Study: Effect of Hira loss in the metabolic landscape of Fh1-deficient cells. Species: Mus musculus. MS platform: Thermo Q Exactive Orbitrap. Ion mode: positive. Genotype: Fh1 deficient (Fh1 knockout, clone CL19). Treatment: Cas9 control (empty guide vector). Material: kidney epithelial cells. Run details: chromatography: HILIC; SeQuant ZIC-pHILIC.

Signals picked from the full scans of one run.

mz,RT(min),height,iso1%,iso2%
185.092,4.45,2.8e5,-,-
294.133,4.45,2.6e5,-,-
280.139,4.45,2.1e5,-,-
191.093,4.45,2.0e5,-,-
248.149,4.47,8.6e5,-,-
194.048,4.47,6.7e5,-,-
176.037,4.47,2.9e5,-,-
174.992,4.47,2.6e5,-,-
383.204,4.47,2.4e5,-,-
269.088,4.47,2.3e5,-,-
328.201,4.47,2.1e5,-,-
240.170,4.47,2.0e5,-,-
150.051,4.49,8.4e5,-,-
168.069,4.49,4.3e5,-,-
227.114,4.49,2.9e5,-,-
336.147,4.51,5.0e5,-,-
212.081,4.53,7.9e5,-,-
137.046,4.53,4.1e5,-,-
212.131,4.53,2.1e5,-,-
172.110,4.53,1.9e5,-,-
533.271,4.55,6.3e5,-,-
478.055,4.55,4.9e5,-,-
87.026,4.55,4.3e5,-,-
385.197,4.55,2.2e5,-,-
151.058,4.57,1.9e6,-,-
224.185,4.57,3.1e5,-,-
166.053,4.57,2.9e5,-,-
212.084,4.59,1.7e6,-,-
102.055,4.59,1.4e6,-,-
191.085,4.59,6.8e5,-,-
476.058,4.59,4.9e5,-,-
134.031,4.59,3.6e5,-,-
148.043,4.59,2.7e5,-,-
193.095,4.59,2.5e5,-,-
532.268,4.61,1.6e6,-,-
270.148,4.61,5.2e5,-,-
388.189,4.61,3.4e5,-,-
389.174,4.61,3.0e5,-,-
420.168,4.61,3.0e5,-,-
462.226,4.61,2.9e5,-,-
205.082,4.61,2.7e5,-,-
252.126,4.61,2.3e5,-,-
105.037,4.61,2.0e5,-,-
394.352,4.61,1.9e5,-,-
299.160,4.63,2.1e5,-,-
136.062,4.65,2.8e5,-,-
150.069,4.65,2.3e5,-,-
461.138,4.65,2.2e5,-,-
191.128,4.67,1.9e5,-,-
88.076,4.71,1.6e6,-,-
198.124,4.71,3.3e5,-,-
212.116,4.71,2.9e5,-,-
482.405,4.71,1.9e5,-,-
168.102,4.71,1.9e5,-,-
382.200,4.73,1.2e6,-,-
428.275,4.73,7.1e5,-,-
119.016,4.73,4.4e5,-,-
759.220,4.73,2.0e5,-,-
243.134,4.73,1.9e5,-,-
98.984,4.75,4.6e5,-,-
151.087,4.75,2.5e5,-,-
188.175,4.75,2.3e5,-,-
205.106,4.77,2.0e5,-,-
205.086,4.79,1.9e5,-,-
213.123,4.88,1.0e6,-,-
159.092,4.88,8.9e5,-,-
146.060,4.88,8.0e5,-,-
144.081,4.88,4.8e5,-,-
132.081,4.88,4.6e5,-,-
409.186,4.88,4.0e5,-,-
138.055,4.88,3.5e5,-,-
170.117,4.88,3.5e5,-,-
146.027,4.88,3.0e5,-,-
130.065,4.88,2.8e5,-,-
258.153,4.88,2.7e5,-,-
161.092,4.88,2.6e5,-,-
140.053,4.88,2.5e5,-,-
250.988,4.88,2.2e5,-,-
202.108,4.88,2.1e5,-,-
170.060,4.88,2.1e5,-,-
186.112,4.88,2.0e5,-,-
183.101,4.88,2.0e5,-,-
142.123,4.88,1.9e5,-,-
118.065,4.90,4.6e5,-,-
405.199,4.90,4.6e5,-,-
346.031,4.90,4.0e5,-,-
374.062,4.90,3.8e5,-,-
587.307,4.90,3.0e5,-,-
246.123,4.90,2.7e5,-,-
299.160,4.90,2.2e5,-,-
88.076,4.92,2.0e6,-,-
74.060,4.92,5.2e5,-,-
223.096,4.92,2.0e5,-,-
224.112,4.92,1.9e5,-,-
128.082,4.92,1.9e5,-,-
199.105,4.94,5.3e5,-,-
124.059,4.96,3.1e5,-,-
294.133,4.96,2.3e5,-,-
157.061,4.98,3.6e5,-,-
261.159,4.98,2.9e5,-,-
